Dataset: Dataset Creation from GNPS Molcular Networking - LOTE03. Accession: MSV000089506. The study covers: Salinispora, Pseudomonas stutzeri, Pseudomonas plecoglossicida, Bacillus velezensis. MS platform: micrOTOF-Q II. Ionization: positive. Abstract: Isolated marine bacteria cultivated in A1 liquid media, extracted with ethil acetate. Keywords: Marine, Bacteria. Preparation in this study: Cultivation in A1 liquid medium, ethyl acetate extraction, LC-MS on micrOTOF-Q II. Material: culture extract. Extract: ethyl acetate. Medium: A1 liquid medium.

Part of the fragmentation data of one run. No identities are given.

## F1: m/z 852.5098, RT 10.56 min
335.060 2
398.329 5
399.347 3
405.117 3
428.179 3
430.190 3
444.140 4
447.163 3
464.283 2
468.195 2
508.214 3
508.345 3
528.257 2
590.179 3
610.195 3
706.613 3
708.447 3
709.455 2
722.310 2
848.691 5
848.810 3
852.509 100

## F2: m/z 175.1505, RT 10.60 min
89.028 37
91.050 42
95.075 18
98.016 4
98.862 5
100.071 19
102.051 40
103.055 100
104.070 37
105.064 73
107.072 38
120.036 41
122.043 9
130.056 50
135.124 23

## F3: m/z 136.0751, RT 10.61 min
90.977 12
91.052 100
91.126 6
92.036 8
120.032 43

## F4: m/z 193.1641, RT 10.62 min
91.044 76
92.061 71
93.063 31
95.076 100
96.009 15
96.066 19
103.047 32
104.044 28
105.071 44
107.089 45
108.055 15
109.098 26
111.060 25
115.053 75
117.055 68
119.087 32
121.016 40
121.081 67
129.096 30
130.080 39
133.108 60
135.104 35

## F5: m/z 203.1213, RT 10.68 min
89.036 11
91.051 5
92.031 19
93.046 10
104.042 53
105.058 13
110.047 6
116.046 32
117.053 22
118.053 8
119.036 7
120.042 100
121.051 7
128.110 5
130.032 8
131.061 20
132.068 8
133.070 6
137.048 10
144.053 6
160.062 8
203.119 25

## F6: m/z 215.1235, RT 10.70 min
91.049 42
95.061 13
97.052 29
100.069 77
102.088 50
103.047 10
104.059 12
105.043 21
106.043 10
107.046 71
108.042 10
109.089 17
114.044 11
115.053 100
116.107 39
119.055 13
121.069 51
127.100 13
128.060 10
130.119 26
141.975 12
157.100 11

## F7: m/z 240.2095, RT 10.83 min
91.048 28
93.064 21
95.079 76
96.083 12
97.060 100
98.061 8
103.052 5
105.068 24
107.083 92
108.083 5
109.098 34
110.103 7
111.076 8
113.057 29
117.064 5
119.079 7
121.097 28
125.058 14
131.088 5
135.100 4
137.097 5
149.100 5

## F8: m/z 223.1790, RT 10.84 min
91.048 57
92.054 11
93.059 62
95.077 52
96.079 13
97.059 64
99.042 10
103.050 28
104.044 16
105.066 94
106.070 15
107.088 100
109.086 51
113.056 16
117.055 17
118.062 13
121.098 15
122.056 53
125.067 18
131.080 30
133.073 26
145.120 22

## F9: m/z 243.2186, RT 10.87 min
95.079 23
97.064 20
100.070 20
105.062 4
107.084 16
108.040 16
109.096 8
111.078 11
114.087 31
116.105 100
120.040 13
121.098 7
125.091 4
130.122 59
163.149 7
198.185 7

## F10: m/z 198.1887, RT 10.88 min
91.044 32
92.051 37
94.053 41
95.084 100
97.094 23
97.888 23
97.951 8
98.054 51
102.040 27
105.060 29
111.104 13
111.990 15
113.077 34
114.082 41
115.077 13
123.036 28
124.920 15
125.060 27
131.131 13
137.126 34
142.102 42
156.014 19

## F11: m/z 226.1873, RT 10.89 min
91.035 16
92.035 10
94.059 8
95.030 9
95.083 12
96.037 9
97.048 9
100.072 10
104.043 64
105.055 17
106.068 12
107.076 15
108.049 11
109.049 100
110.059 13
114.089 31
116.111 7
117.054 19
118.059 7
122.054 43
138.093 8
206.155 12

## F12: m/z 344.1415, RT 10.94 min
281.100 2
282.103 3
283.105 2
284.095 2
297.104 2
307.111 2
308.112 5
309.106 3
310.099 14
311.104 7
324.113 11
325.118 4
326.129 50
327.132 12
344.140 100

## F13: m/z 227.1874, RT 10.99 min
86.087 9
91.048 6
95.075 11
96.024 5
96.077 10
97.059 21
98.091 19
99.096 6
100.070 24
105.065 6
107.078 16
109.087 5
110.091 17
112.108 5
113.040 7
114.089 100
115.091 10
119.054 6
121.065 5
135.078 4
154.159 20
182.157 9

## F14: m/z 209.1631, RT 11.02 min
86.089 18
91.050 100
93.057 40
94.064 30
95.079 63
96.079 74
97.061 40
98.060 43
104.047 25
105.065 50
107.094 33
108.048 18
109.085 62
110.007 20
110.073 25
112.068 19
114.088 19
115.054 64
120.081 19
130.064 32
132.041 25
141.063 18

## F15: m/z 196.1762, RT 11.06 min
91.051 11
93.067 11
95.080 100
96.084 11
97.058 10
98.093 12
100.072 15
104.060 5
105.067 31
106.063 4
107.081 14
109.068 5
111.081 5
114.088 7
119.081 19
121.098 9
123.074 8
133.102 5
161.126 6

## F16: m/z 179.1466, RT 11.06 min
91.052 66
92.047 22
93.063 36
95.077 49
97.090 31
98.067 22
98.990 6
103.053 59
105.065 100
107.078 22
109.068 20
119.077 27
120.030 21
133.099 32
152.112 27

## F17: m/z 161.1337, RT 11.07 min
91.050 30
105.066 100
106.086 18
117.067 22
119.074 6
120.041 29
120.105 7

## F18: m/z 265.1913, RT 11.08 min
91.048 100
92.046 39
94.048 15
95.078 16
103.052 12
104.052 10
105.061 50
108.072 11
109.054 15
110.034 19
117.059 10
118.057 10
120.043 31
124.075 11
128.067 16
130.054 9
130.132 22
132.052 16
136.075 28
172.098 10
232.173 10
263.068 11

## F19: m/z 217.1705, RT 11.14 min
91.048 41
96.094 26
100.074 100
101.022 9
102.083 88
102.955 12
103.069 15
104.045 24
105.063 9
107.073 33
109.093 28
110.054 28
111.076 17
114.077 12
115.056 24
116.101 83
117.050 29
119.096 21
121.073 35
133.062 15
136.103 18
142.006 14

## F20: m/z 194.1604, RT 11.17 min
91.044 31
93.062 11
95.077 54
96.074 100
97.064 18
98.092 14
100.069 21
102.037 11
105.078 27
107.069 23
108.063 10
109.095 15
110.079 17
112.070 14
119.084 26
121.066 13
124.070 40
128.108 13
133.085 8
136.118 8
152.024 8
152.130 17

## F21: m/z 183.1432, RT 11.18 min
89.032 17
91.046 38
95.098 17
96.090 22
96.998 15
97.059 32
98.983 15
102.040 15
103.053 87
107.077 100
108.077 17
111.074 15
113.039 80
114.032 18
115.057 29
121.021 23
124.101 24
130.070 38
131.084 15
139.038 16
140.051 47
167.067 19

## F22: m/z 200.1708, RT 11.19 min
91.046 26
92.029 10
94.071 8
95.078 100
96.085 33
97.052 9
97.102 7
98.069 9
100.074 8
102.039 7
104.065 11
105.056 11
107.074 24
108.115 7
111.111 16
113.058 9
117.046 8
120.070 8
131.062 9
137.053 7
138.093 15
183.133 7

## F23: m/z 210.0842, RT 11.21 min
91.047 17
92.026 5
96.073 5
98.052 8
104.043 7
105.032 26
117.054 27
118.059 16
128.048 10
129.046 4
146.060 100
147.063 15
164.067 9

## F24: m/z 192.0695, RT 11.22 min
87.044 18
91.052 100
94.055 23
95.071 38
96.075 55
98.055 31
103.059 36
104.047 31
105.062 30
107.050 71
108.063 42
109.044 37
115.075 42
116.050 41
118.066 66
120.071 36
129.040 37
130.058 40
135.098 20
145.064 36
151.016 30
151.133 53

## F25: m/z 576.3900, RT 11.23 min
97.029 3
272.112 3
287.090 3
289.171 3
291.075 3
293.112 3
294.193 4
313.111 2
315.138 3
320.076 3
321.196 3
330.111 3
332.145 5
337.236 3
340.152 3
382.124 3
384.149 2
443.178 3
558.354 5
574.167 3
574.365 3
576.388 100

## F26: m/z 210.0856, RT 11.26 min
91.047 23
92.024 5
98.056 4
104.049 14
105.032 27
117.054 21
118.064 16
128.049 7
129.046 4
146.060 100
147.062 12
164.070 6

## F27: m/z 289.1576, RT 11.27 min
120.044 5
271.145 100
272.145 22

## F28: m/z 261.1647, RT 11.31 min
91.045 12
103.050 83
104.052 10
105.067 25
109.093 5
113.027 10
114.084 9
118.060 5
120.078 100
121.082 6

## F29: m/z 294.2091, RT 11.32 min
93.070 7
103.040 13
105.060 38
107.074 7
109.045 7
114.087 11
115.055 8
118.080 7
120.030 10
121.031 7
131.105 6
156.078 7
162.055 6
231.142 7
274.141 9
275.080 100
276.087 43
276.196 7
277.079 21
277.185 16
278.089 15
292.102 27

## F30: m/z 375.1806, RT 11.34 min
103.049 5
105.072 6
116.110 4
117.043 3
120.068 10
146.053 2
261.154 17
262.165 3
275.186 3
303.124 3
323.209 11
324.198 8
339.195 4
341.224 31
342.217 9
356.217 8
357.216 6
358.248 29
359.113 3
359.237 20
373.126 3
375.178 100
